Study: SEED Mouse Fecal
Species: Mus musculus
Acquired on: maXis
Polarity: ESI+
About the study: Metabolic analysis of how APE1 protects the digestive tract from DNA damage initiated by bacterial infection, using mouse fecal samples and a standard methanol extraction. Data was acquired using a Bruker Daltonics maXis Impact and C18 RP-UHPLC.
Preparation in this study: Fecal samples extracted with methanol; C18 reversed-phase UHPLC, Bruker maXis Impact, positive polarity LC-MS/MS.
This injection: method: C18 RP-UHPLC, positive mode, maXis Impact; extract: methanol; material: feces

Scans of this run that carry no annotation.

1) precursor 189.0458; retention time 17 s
83.009:381 84.080:89 85.007:64 85.024:129 98.986:102 100.035:47 101.019:999 102.020:89 103.017:116 111.014:181 113.011:39 119.029:514 120.032:36 121.027:43 129.014:284 131.011:36 137.040:230 143.040:54 144.112:46 147.024:303 148.024:37 165.035:35

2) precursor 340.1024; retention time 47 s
116.067:40 122.061:67 123.076:45 162.055:453 164.069:999 165.074:91 180.064:68 182.076:236 206.081:46 263.053:41 340.101:70

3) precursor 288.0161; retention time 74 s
107.050:27 123.080:23 134.055:32 144.042:39 146.058:23 148.038:44 151.074:39 154.050:29 160.119:24 162.025:59 162.055:999 163.058:100 180.032:24 242.009:306 243.011:26 244.008:32

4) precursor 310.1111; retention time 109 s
105.036:50 106.066:53 107.063:48 109.102:48 121.028:138 134.059:999 135.064:93 137.105:156 150.057:85 152.069:56 167.033:53 178.048:56 184.060:67 197.048:46 221.161:93 264.205:118 267.190:45 308.198:211

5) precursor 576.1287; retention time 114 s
105.033:119 174.022:462 192.032:449 210.043:399 218.012:961 219.014:120 228.054:167 236.022:977 237.027:110 254.033:870 255.035:92 272.042:153 309.090:181 327.101:428 345.112:176 353.082:150 358.059:87 371.093:118 397.069:999 398.075:233 415.080:970 416.084:202

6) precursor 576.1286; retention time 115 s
105.033:112 174.022:389 180.065:75 192.032:555 210.043:338 218.012:903 219.015:90 228.054:116 236.022:999 237.025:95 254.033:900 272.044:106 309.089:220 327.101:479 345.110:162 353.081:146 358.061:96 371.089:99 397.070:994 398.073:196 415.080:825 416.084:201

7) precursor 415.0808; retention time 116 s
105.033:395 118.065:999 118.087:210 146.061:137 174.053:973 175.060:152 202.050:129 208.006:144 209.984:121 226.014:114 235.101:127 236.021:116 236.089:313 237.072:294 237.122:124 238.103:504 239.088:445 268.038:241 300.026:182 325.061:594 326.061:121 343.073:300

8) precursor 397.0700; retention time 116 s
105.033:151 118.066:43 139.075:38 144.079:56 160.076:47 162.022:46 174.022:999 175.026:81 180.067:48 192.033:883 193.035:141 210.042:628 211.047:57 218.011:504 219.014:63 219.063:42 228.052:214 236.022:427 237.025:43 254.031:254 272.046:41 327.101:125

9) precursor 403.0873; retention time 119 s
105.033:609 147.045:52 162.055:186 164.071:60 178.014:72 180.040:77 202.047:77 223.095:74 224.030:999 224.088:257 225.032:97 225.073:47 225.115:115 227.053:59 240.015:44 282.070:42 295.101:174 296.102:48 300.079:111 339.091:80 383.084:79 384.089:56

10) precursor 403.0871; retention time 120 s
105.033:284 106.037:41 123.080:42 134.059:41 147.042:39 162.054:58 163.081:56 164.072:56 180.042:55 196.027:42 198.050:49 202.048:59 223.089:60 224.028:999 224.088:108 225.032:115 225.076:44 225.105:76 295.101:224 300.090:41 339.092:46 383.083:42

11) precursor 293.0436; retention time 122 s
91.052:55 105.034:233 108.995:248 120.081:66 136.006:399 137.097:74 146.058:121 162.023:56 174.022:999 175.025:79 178.012:110 182.011:299 192.032:575 196.028:105 210.043:439 218.010:251 228.052:95 236.022:175 254.033:108

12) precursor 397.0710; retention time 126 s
97.066:27 144.080:999 145.083:94 171.092:22 173.105:28 174.022:143 180.067:24 192.034:159 199.022:25 199.986:21 210.040:84 217.097:169 218.010:105 218.097:33 219.071:22 219.102:23 220.054:36 228.052:36 236.022:83 254.032:61

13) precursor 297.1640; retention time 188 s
83.059:37 99.080:34 105.068:21 109.066:20 114.063:21 121.063:19 123.080:23 127.048:25 137.097:20 139.050:26 153.065:29 169.084:56 181.057:34 207.147:50 233.127:176 233.161:21 234.130:32 238.181:29 251.138:999 252.143:118 261.155:28 295.156:24

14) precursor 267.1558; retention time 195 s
91.054:75 93.070:136 105.070:98 109.066:84 114.067:84 117.069:101 119.086:71 121.101:85 123.048:75 123.080:109 131.085:142 133.100:105 134.096:149 145.101:154 149.094:81 151.078:80 167.069:81 175.109:77 185.132:71 187.117:75 249.147:115 267.157:999

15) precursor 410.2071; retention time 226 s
107.048:110 114.065:999 115.069:77 120.078:24 121.064:23 131.084:24 133.065:57 178.123:22 181.126:19 203.104:22 204.046:32 235.092:34 235.129:37 240.030:22 251.123:28 284.166:23 305.176:27 391.212:51 407.206:44 407.245:34 408.210:21 410.207:231

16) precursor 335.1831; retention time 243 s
107.086:134 121.101:69 123.083:54 131.084:69 133.098:53 137.060:113 145.101:90 147.079:71 159.079:54 161.132:71 167.067:65 171.114:79 185.128:58 189.125:71 202.157:83 227.142:94 231.139:75 248.170:68 251.180:67 277.140:77 333.170:91 335.183:999

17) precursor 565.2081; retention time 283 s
133.028:158 137.059:127 151.075:79 161.058:88 163.074:86 165.054:151 167.070:653 173.059:94 175.072:75 177.090:97 181.049:200 191.069:244 203.069:91 255.102:111 329.103:169 337.104:296 338.111:119 369.131:124 562.345:155 563.274:119 563.355:999 565.203:93

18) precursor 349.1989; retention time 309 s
81.069:102 93.071:75 97.101:70 109.101:440 119.086:90 121.101:73 125.096:77 133.101:84 137.095:81 145.100:76 155.106:422 159.117:72 171.116:72 173.117:83 175.111:71 211.063:152 229.074:116 247.087:94 303.196:89 315.204:74 347.184:192 349.197:999

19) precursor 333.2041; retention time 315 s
107.085:152 121.100:157 133.100:143 143.084:133 147.080:244 149.097:132 157.100:144 159.116:139 173.132:319 185.132:132 187.075:198 203.106:999 204.109:129 213.127:139 215.106:255 225.126:431 229.122:267 243.135:164 267.173:574 287.198:147 331.189:808 333.202:665

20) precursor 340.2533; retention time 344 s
79.054:385 93.071:404 95.086:377 97.065:176 97.099:216 105.070:257 107.085:253 108.086:195 117.071:187 121.062:191 121.100:332 125.095:265 135.042:176 135.115:211 146.105:224 147.117:354 149.095:205 163.109:195 193.077:213 296.257:232 338.234:505 340.253:999

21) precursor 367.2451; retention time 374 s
93.067:526 95.051:405 95.086:385 107.085:373 121.101:731 123.078:369 131.084:385 133.100:562 143.084:474 159.116:469 163.072:413 183.063:574 203.157:369 209.076:490 209.130:494 243.133:462 251.179:485 271.206:502 319.219:446 335.213:530 365.161:477 365.226:999

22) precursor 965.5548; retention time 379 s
315.195:23 333.203:100 334.206:31 335.215:12 337.177:999 337.233:15 338.180:211 339.189:61 491.262:25 491.764:17

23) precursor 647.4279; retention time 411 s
123.041:12 187.110:26 253.193:19 269.188:12 271.203:12 301.211:13 313.186:13 315.193:74 316.196:20 317.208:817 318.211:148 319.223:68 320.250:13 321.240:27 331.190:26 333.207:16 335.219:17 353.208:999 354.211:249 355.214:21 644.402:14 645.431:60

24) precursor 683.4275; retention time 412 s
123.041:19 171.100:21 195.100:21 197.078:17 211.093:22 315.196:31 317.208:49 331.189:26 333.205:28 335.219:28 351.179:22 351.214:23 353.208:999 354.212:230 355.180:29 355.213:50 371.182:21 373.198:24 391.243:20 393.198:27 680.438:30 681.388:66

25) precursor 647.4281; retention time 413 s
171.104:33 269.190:50 287.199:39 293.206:33 315.194:102 316.198:52 317.207:977 318.212:235 319.220:45 321.245:35 333.206:82 335.219:57 349.198:33 351.216:36 351.253:33 353.208:999 354.212:232 355.208:44 367.156:56 644.415:38 645.351:42 645.430:153

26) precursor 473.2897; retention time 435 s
95.085:51 121.102:46 123.039:31 133.102:27 147.119:31 173.130:28 181.082:30 187.111:999 188.115:175 189.127:28 193.081:30 197.077:39 199.110:45 245.154:42 269.189:64 270.197:28 315.194:137 327.232:60 355.189:29 470.331:38 471.297:63 471.343:152

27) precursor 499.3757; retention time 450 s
95.086:21 97.064:17 109.100:19 137.057:14 149.095:14 155.105:13 165.090:14 179.104:13 181.082:17 187.111:47 195.100:20 197.078:13 211.090:14 251.126:15 255.122:13 293.138:16 345.240:13 413.304:26 479.280:38 497.284:32 497.360:306 499.374:999

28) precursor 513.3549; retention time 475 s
109.101:80 123.041:106 123.079:58 135.082:58 137.057:66 177.089:72 181.083:115 193.084:71 195.098:91 197.078:147 209.076:79 233.076:115 237.109:97 267.118:79 309.166:69 397.271:490 398.275:214 439.284:60 455.316:134 456.317:83 511.339:571 513.355:999

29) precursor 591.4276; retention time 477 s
95.085:31 107.084:34 109.100:32 121.101:29 123.041:44 125.095:37 137.059:31 181.084:51 197.077:32 211.147:36 253.192:31 255.120:40 277.215:100 303.229:32 317.174:34 329.156:30 411.362:999 412.364:393 413.368:30 429.372:39 588.390:33 589.373:147

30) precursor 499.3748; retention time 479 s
121.061:11 123.041:43 123.079:18 135.116:10 137.131:10 147.084:10 181.083:22 193.082:14 195.099:10 197.078:11 209.081:10 211.091:13 235.128:10 237.108:14 255.119:10 267.113:11 295.153:10 341.243:10 496.320:18 497.273:22 497.358:340 499.375:999
